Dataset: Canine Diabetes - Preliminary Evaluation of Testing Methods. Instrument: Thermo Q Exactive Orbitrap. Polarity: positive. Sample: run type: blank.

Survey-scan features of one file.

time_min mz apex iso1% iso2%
0.64 440.8685 9.9e4 - -
0.64 420.8842 9.0e4 - -
0.64 245.0782 8.4e4 - -
0.64 253.9089 8.4e4 - -
0.64 168.9664 8.3e4 - -
0.64 211.0946 7.6e4 - -
0.64 205.1194 7.4e4 - -
0.64 488.8720 7.4e4 - -
0.64 154.0477 7.0e4 - -
0.64 600.8817 6.8e4 - -
0.65 566.8877 6.1e5 - -
0.65 193.1197 6.1e5 10 -
0.65 634.8755 5.2e5 - -
0.65 702.8627 4.2e5 - -
0.65 174.9378 4.0e5 - -
0.65 770.8509 2.8e5 - -
0.65 156.9483 2.6e5 - -
0.65 310.9121 2.5e5 - -
0.65 424.8958 2.3e5 - -
0.65 105.0422 2.2e5 - -
0.65 177.0883 2.2e5 - -
0.65 838.8377 2.1e5 - -
0.65 135.0027 2.1e5 - -
0.65 155.0312 1.9e5 - -
0.65 123.0413 1.5e5 - -
0.65 181.0469 1.5e5 - -
0.65 446.8870 1.4e5 - -
0.65 210.9772 1.4e5 - -
0.65 906.8267 1.4e5 - -
0.65 147.0026 1.4e5 - -
0.65 124.0730 1.4e5 - -
0.65 209.0781 1.3e5 - -
0.65 152.0684 1.3e5 - -
0.65 161.0181 1.2e5 - -
0.65 160.9676 1.1e5 - -
0.65 197.0785 1.1e5 - -
0.65 235.1300 1.0e5 - -
0.65 125.0319 1.0e5 - -
0.65 118.9716 9.9e4 - -
0.65 183.0629 9.8e4 - -
0.65 239.1620 8.8e4 - -
0.65 185.0414 8.5e4 - -
0.65 167.0312 8.4e4 - -
0.65 224.9357 8.1e4 - -
0.65 232.9169 8.0e4 - -
0.65 628.8591 7.9e4 - -
0.65 175.0338 7.7e4 - -
0.65 696.8457 7.5e4 - -
0.65 166.0475 7.4e4 - -
0.65 142.9901 7.3e4 - -
0.65 191.0675 7.1e4 - -
0.65 514.8752 7.0e4 - -
0.65 974.8134 7.0e4 - -
0.65 152.0314 6.9e4 - -
0.65 244.9235 6.9e4 - -
0.65 150.0526 6.7e4 - -
0.65 106.9505 4.6e5 - -
0.65 221.1510 2.2e5 - -
0.65 132.9871 2.0e5 - -
0.65 378.8994 2.0e5 - -
0.65 126.0160 7.1e4 - -
0.65 249.1458 7.1e4 - -
0.65 216.9222 6.4e5 - -
0.65 80.9479 3.0e5 - -
0.65 223.1301 1.7e5 - -
0.65 168.9192 1.2e5 - -
0.65 209.9456 1.0e5 - -
0.65 82.9449 9.5e4 - -
0.65 148.9352 8.7e4 - -
0.65 284.9094 8.5e4 - -
0.66 199.0576 8.3e4 - -
0.66 132.9047 8.0e4 - -
0.66 158.0399 8.6e4 - -
0.67 278.9028 2.4e5 - -
0.67 346.8885 6.8e4 - -
0.67 218.9359 2.6e5 - -
0.68 352.9084 3.8e5 21 14
0.68 275.9307 5.1e5 - -
0.68 166.4651 3.9e5 16 -
0.68 276.9270 3.5e5 - -
0.68 412.8749 1.4e5 - -
0.68 290.9058 7.2e4 - -
0.68 258.9244 4.2e5 - -
0.68 271.9232 2.2e5 33 -
0.68 336.9012 2.1e5 - -
0.68 414.8772 9.4e4 - -
0.68 309.9364 8.3e4 - -
0.68 299.9506 8.0e4 - -
0.69 271.9716 5.3e5 - -
0.69 347.9529 5.0e5 22 17
0.69 202.9509 4.3e5 19 -
0.69 186.9788 4.0e5 17 -
0.69 372.8812 3.8e5 27 20
0.69 145.9868 2.6e5 - -
0.69 156.0768 2.2e5 - -
0.69 233.9328 1.9e5 - -
0.69 252.9494 1.6e5 - -
0.69 358.9051 1.6e5 - -
0.69 347.8951 1.5e5 - -
0.69 146.4849 1.3e5 - -
0.69 320.9150 1.3e5 - -
0.69 157.9929 1.3e5 - -
0.69 277.9254 1.3e5 - -
0.69 176.4688 1.3e5 - -
0.69 234.9387 1.3e5 - -
0.69 253.9457 1.1e5 - -
0.69 286.9205 9.3e4 - -
0.69 354.8705 8.7e4 - -
0.69 389.9084 7.9e4 - -
0.69 163.9634 7.3e4 - -
0.69 163.0517 7.1e4 - -
0.69 280.9279 5.6e5 31 -
0.69 319.9165 4.3e5 39 -
0.69 214.4588 4.3e5 23 -
0.69 295.9049 3.8e5 - -
0.69 334.8978 3.7e5 21 -
0.69 106.0499 3.2e5 - -
0.69 407.9197 3.1e5 26 19
0.69 194.9437 2.5e5 - -
0.69 296.9016 2.5e5 - -
0.69 281.9270 1.4e5 - -
0.69 155.0425 1.2e5 - -
0.69 259.9627 1.2e5 - -
0.69 174.9720 1.2e5 - -
0.69 301.9061 1.0e5 - -
0.69 349.8990 9.6e4 - -
0.69 126.0272 9.6e4 - -
0.69 154.4923 9.4e4 - -
0.69 223.4640 9.1e4 - -
0.69 133.0606 9.0e4 - -
0.69 184.4758 8.9e4 - -
0.69 230.9297 8.9e4 - -
0.69 407.8620 8.1e4 - -
0.69 312.9283 8.0e4 - -
0.69 196.9548 7.2e4 - -
0.69 127.0503 7.0e4 - -
0.69 127.4764 2.0e5 - -
0.69 136.9815 1.3e5 - -
0.69 234.9512 1.3e5 - -
0.69 236.9483 7.8e4 - -
0.70 205.4536 2.9e5 24 -
0.70 262.9174 2.0e5 32 -
0.70 168.5029 1.9e5 - -
0.70 144.9821 1.1e5 - -
0.70 89.0710 7.5e4 - -
0.70 254.9475 7.4e4 - -
0.70 235.4371 6.7e4 - -
0.70 199.9963 3.1e5 - -
0.70 148.4896 1.9e5 - -
0.70 216.9617 1.9e5 - -
0.70 198.0005 1.7e5 - -
0.70 148.9877 1.2e5 - -
0.70 236.9374 1.1e5 - -
0.70 257.9670 1.0e5 - -
0.70 137.4800 1.0e5 - -
0.71 134.0447 2.4e5 - -
0.71 203.0523 2.4e5 - -
0.71 176.9804 1.8e5 - -
0.71 217.9592 1.8e5 - -
0.71 147.0759 1.7e5 - -
0.71 177.1343 9.6e4 - -
0.71 216.1588 8.1e4 - -
0.71 396.8681 7.8e4 - -
0.71 207.9848 7.6e4 - -
0.71 106.0863 2.5e5 - -
0.71 196.4483 1.5e5 - -
0.71 184.9689 8.6e4 - -
0.71 230.1743 6.6e4 - -
0.71 120.0655 1.4e5 - -
0.71 174.9844 8.2e4 - -
0.72 108.0446 9.0e4 - -
0.72 241.1794 6.6e4 - -
0.73 203.0335 1.9e5 - -
0.73 172.9565 2.3e5 - -
0.73 149.9402 1.4e5 - -
0.73 188.1642 9.6e4 - -
0.73 119.0010 8.8e4 - -
0.74 131.9297 1.1e5 - -
0.74 174.9528 7.0e4 - -
0.74 160.1330 6.7e4 - -
0.74 110.0201 3.3e5 - -
0.74 99.5123 1.9e5 - -
0.74 154.9899 1.5e5 - -
0.74 97.5144 9.6e4 - -
0.74 113.9636 5.8e5 - -
0.74 148.0603 2.3e5 - -
0.74 131.9741 1.5e5 - -
0.74 174.1122 1.4e5 - -
0.74 111.0202 1.4e5 - -
0.74 99.0140 9.7e4 - -
0.74 100.5100 7.8e4 - -
0.74 89.5068 7.7e4 - -
0.75 121.0719 4.2e5 - -
0.75 144.9919 2.4e5 - -
0.75 204.0288 1.2e5 - -
0.75 174.1486 9.0e4 - -
0.75 122.5470 7.6e4 - -
0.75 205.0239 7.6e4 - -
0.75 120.0767 3.5e5 - -
0.75 100.0291 1.6e5 - -
